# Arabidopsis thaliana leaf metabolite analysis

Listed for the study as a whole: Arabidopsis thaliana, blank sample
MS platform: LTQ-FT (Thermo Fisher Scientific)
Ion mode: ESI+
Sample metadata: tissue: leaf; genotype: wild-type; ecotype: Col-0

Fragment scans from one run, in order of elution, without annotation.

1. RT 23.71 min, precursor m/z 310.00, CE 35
strong (>30%): 282.02 246.04 267.98 244.05
medium (5-30%): 245.08 204.12 247.13 281.04 202.01 283.02 267.25 209.05 269.03 208.02 203.30 177.08
weak (<5%): 210.13 211.20 280.01 175.06 180.04 266.24 240.10 205.12 224.92

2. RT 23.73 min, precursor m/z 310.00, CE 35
strong (>30%): 281.97 267.92 246.07 244.03
medium (5-30%): 245.03 204.07 247.21 283.09 280.97 201.98 209.14 267.11 268.99 208.08 279.97 177.03 203.19 175.01
weak (<5%): 211.16 205.08 240.01 210.03 180.18

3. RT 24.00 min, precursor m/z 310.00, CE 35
strong (>30%): 282.01 246.04 267.95 244.03
medium (5-30%): 245.03 204.06 281.12 246.99 202.01 283.09 209.25 177.01 208.15 266.99
weak (<5%): 268.98 211.10 280.01 210.11 175.06 240.14 266.09 279.12 179.96 225.09 203.03 218.05

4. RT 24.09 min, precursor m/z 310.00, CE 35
strong (>30%): 282.01 246.03 267.98 244.04
medium (5-30%): 245.05 204.08 247.11 281.11 202.03 283.02 267.08 177.13 269.01 209.14 208.10 203.01
weak (<5%): 280.08 210.11 175.12 265.89 180.11 225.09 211.12 240.12 218.05

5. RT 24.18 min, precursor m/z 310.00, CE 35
strong (>30%): 281.98 246.05 267.94 244.00
medium (5-30%): 245.05 203.94 247.06 281.06 202.01 283.09 209.11 267.06 280.05 208.14 210.08 177.10 268.99
weak (<5%): 175.06 265.97 203.03 211.13 180.20 239.92 205.02 218.15 248.18 176.29

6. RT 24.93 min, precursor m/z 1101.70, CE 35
strong (>30%): 665.24 1043.46
medium (5-30%): 666.22 647.28 1083.58 892.37 485.25 1084.70 486.22 607.32 834.33 891.39 648.25 1044.48
weak (<5%): 339.23 632.46 504.18 859.38 514.16 536.09 988.52 833.34 745.28 391.27 598.24

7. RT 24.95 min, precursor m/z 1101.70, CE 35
strong (>30%): 665.25 1043.40
medium (5-30%): 1083.58 666.26 647.21 485.27 1084.54 892.35 1044.47 486.33 607.33 891.44 648.27
weak (<5%): 339.16 745.31 859.37 834.27 504.25 988.51 893.42 970.55 598.39 632.30 608.22 514.16 372.24 391.27

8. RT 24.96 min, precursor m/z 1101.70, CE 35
strong (>30%): 665.25 1043.48
medium (5-30%): 666.32 647.33 1083.55 485.29 1084.56 892.43 1044.42 486.27 607.36 648.21
weak (<5%): 891.68 632.46 504.30 746.04 893.26 536.34 391.19 834.36 988.47 339.04 859.29 598.43 745.08 990.53 514.25 970.50 833.44 989.47

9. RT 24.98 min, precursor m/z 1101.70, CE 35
strong (>30%): 665.25 1043.40
medium (5-30%): 1083.57 666.29 647.25 892.44 485.31 1084.59 607.18 1044.50 486.25 648.34 891.40
weak (<5%): 859.39 339.17 834.50 745.45 504.21 988.42 632.23 536.35 598.40 970.52 514.31 608.28 391.24 712.26 487.18 746.38

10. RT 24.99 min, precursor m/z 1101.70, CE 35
strong (>30%): 665.28 1043.37
medium (5-30%): 666.27 647.28 1083.52 892.45 485.33 1084.58 486.27 1044.48 648.35 607.22 891.62 745.27
weak (<5%): 834.28 504.24 339.17 608.25 632.34 971.62 1085.84 514.33 391.30 859.43 372.28 893.44 598.40 619.26 536.33

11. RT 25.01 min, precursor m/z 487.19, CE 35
strong (>30%): 308.03
medium (5-30%): 309.07
weak (<5%): 469.77 262.17

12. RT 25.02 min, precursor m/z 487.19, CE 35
strong (>30%): 308.05
medium (5-30%): 309.13
weak (<5%): 469.78 262.09

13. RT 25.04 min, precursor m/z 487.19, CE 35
strong (>30%): 308.07
medium (5-30%): 309.19
weak (<5%): 469.70 262.05

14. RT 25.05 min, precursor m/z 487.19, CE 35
strong (>30%): 308.04
medium (5-30%): 309.20
weak (<5%): 469.80 262.13

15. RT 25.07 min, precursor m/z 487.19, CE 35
strong (>30%): 308.04
weak (<5%): 309.19 262.11 469.87

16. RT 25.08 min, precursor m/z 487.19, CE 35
strong (>30%): 308.11
medium (5-30%): 309.18
weak (<5%): 262.10 469.79

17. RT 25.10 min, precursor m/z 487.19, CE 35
strong (>30%): 308.07
weak (<5%): 309.20 262.18 469.91

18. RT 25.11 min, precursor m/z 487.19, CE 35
strong (>30%): 308.06
weak (<5%): 309.11 262.07 469.83

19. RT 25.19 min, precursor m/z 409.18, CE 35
strong (>30%): 247.07 363.04 203.16 341.96
medium (5-30%): 185.00 349.05 318.89 386.68 391.15 393.25 303.66 317.96 362.09 370.63 365.50 254.68 399.17 295.07 376.98 347.14 289.01 248.20 231.15 200.89
weak (<5%): 379.19 338.81 389.34 397.74 312.27 327.93 176.00 391.88 336.65 214.94 340.41 315.57

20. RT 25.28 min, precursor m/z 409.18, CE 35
strong (>30%): 247.08 341.88 185.16 203.16 275.22 391.13 377.19 363.15
medium (5-30%): 349.22 365.01 326.54 362.47 229.10 392.25 401.50 378.44 296.79 399.72 347.19 320.26 289.49 369.03 389.97 295.69 350.23 204.13 368.13 319.34 156.13 201.17 248.20 371.73 386.63 348.11 214.66 287.05

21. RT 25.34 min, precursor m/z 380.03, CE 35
strong (>30%): 312.00 310.01 311.09
medium (5-30%): 313.00

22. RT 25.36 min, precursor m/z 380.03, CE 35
strong (>30%): 311.90 309.92 310.95
medium (5-30%): 313.01

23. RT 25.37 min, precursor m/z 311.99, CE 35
strong (>30%): 246.06 284.06 282.00 269.95 247.07 283.05 248.04 204.03
medium (5-30%): 244.05 267.99 245.12 269.04 177.15 209.08 210.07 285.09 211.09 202.01 249.03 206.13 208.11 205.06 242.06
weak (<5%): 270.99 203.25 182.12 180.02 179.10 218.20 175.23 239.96 267.04 212.14 279.21 176.43 178.12

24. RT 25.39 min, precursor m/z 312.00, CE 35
strong (>30%): 246.09 284.03 269.96 281.97 247.07 283.06 248.00 204.01
medium (5-30%): 244.03 267.97 268.97 245.09 285.11 177.15 210.12 206.12 211.14 209.13 202.03 205.09 271.12 249.11 208.21
weak (<5%): 203.20 182.18 240.10 179.03 180.16 225.10 176.26 218.05 212.25 241.94 227.07 279.11 302.18

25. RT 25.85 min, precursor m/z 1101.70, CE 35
strong (>30%): 665.25 1043.40
medium (5-30%): 666.33 1083.58 647.33 892.30 485.21 486.22 1084.58 607.51 1044.38 648.44
weak (<5%): 859.38 893.42 834.43 339.24 891.18 504.30 988.52 632.32 514.24 745.36 970.49 608.35 598.40 536.30 1077.47 1061.94 746.42 971.51

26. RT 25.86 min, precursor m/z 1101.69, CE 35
strong (>30%): 665.25 1043.38
medium (5-30%): 666.23 647.26 1083.43 1084.60 485.29 892.37 486.29 607.28 1044.38 648.40 339.20 891.56 745.31
weak (<5%): 859.36 834.46 514.18 988.50 1061.24 391.30 632.20 504.28 608.24 893.47 970.32 971.23 536.25 746.26 487.29 1073.49 1064.93 598.28 776.76 833.62

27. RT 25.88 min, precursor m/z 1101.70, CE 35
strong (>30%): 665.32 1043.39
medium (5-30%): 647.25 1083.61 666.40 892.42 1084.61 485.38 607.34 486.39 1082.84 648.29 1044.45 504.27 632.26 339.17
weak (<5%): 745.29 891.40 834.15 988.46 514.21 859.49 893.42 357.32 970.67 1061.80 391.28 889.90 875.32 608.34 874.50

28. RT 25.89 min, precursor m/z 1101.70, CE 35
strong (>30%): 665.28
medium (5-30%): 666.31 1043.45 1083.56 647.32 485.29 892.34 607.24 486.21 1084.64 1044.50 648.31 339.14 891.60 504.12 834.30
weak (<5%): 745.32 632.38 514.23 536.27 859.31 1073.39 893.40 746.31

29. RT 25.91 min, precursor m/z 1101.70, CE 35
strong (>30%): 665.27 1043.40 666.31 1083.53
medium (5-30%): 647.26 892.38 1084.63 607.28 486.23 485.26 891.44 1044.49 339.19 745.34
weak (<5%): 648.20 859.34 504.23 834.27 632.32 988.37 833.18 608.25 536.43 1082.28 391.32 971.58 893.39

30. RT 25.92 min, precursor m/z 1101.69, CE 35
strong (>30%): 665.20 1043.40
medium (5-30%): 1083.46 666.33 647.31 485.28 1084.63 892.34 486.24 607.31 1044.51 339.29
weak (<5%): 834.31 504.30 891.43 536.25 632.40 391.20 648.40 859.38 893.46 598.42 637.44 988.52 745.24

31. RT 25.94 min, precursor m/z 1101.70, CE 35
strong (>30%): 665.24 1043.45
medium (5-30%): 666.34 647.25 1083.55 892.26 485.24 486.38 1084.56 607.20 891.29 1044.52 648.21 504.19
weak (<5%): 632.30 339.25 970.52 859.38 988.98 745.31 833.80 834.58 608.29 1073.54 391.46 598.41 372.26 487.38 514.20 816.90 874.58 616.34

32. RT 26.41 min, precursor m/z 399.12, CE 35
strong (>30%): 237.02
medium (5-30%): 160.14
weak (<5%): 238.20

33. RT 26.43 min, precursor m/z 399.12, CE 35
strong (>30%): 237.02
medium (5-30%): 160.13
weak (<5%): 238.17

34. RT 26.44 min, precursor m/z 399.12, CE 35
strong (>30%): 237.06
medium (5-30%): 160.14
weak (<5%): 238.18

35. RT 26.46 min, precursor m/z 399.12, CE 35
strong (>30%): 237.04
medium (5-30%): 160.07
weak (<5%): 238.13

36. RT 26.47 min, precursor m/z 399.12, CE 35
strong (>30%): 237.02
medium (5-30%): 160.18
weak (<5%): 238.08

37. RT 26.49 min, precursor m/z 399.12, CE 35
strong (>30%): 237.02
medium (5-30%): 160.10
weak (<5%): 238.03

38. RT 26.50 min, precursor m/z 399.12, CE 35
strong (>30%): 237.05
medium (5-30%): 160.11
weak (<5%): 238.14

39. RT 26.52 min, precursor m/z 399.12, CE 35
strong (>30%): 237.05
medium (5-30%): 160.20
weak (<5%): 238.15

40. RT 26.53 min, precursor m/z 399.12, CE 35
strong (>30%): 237.06
medium (5-30%): 160.25
weak (<5%): 238.12
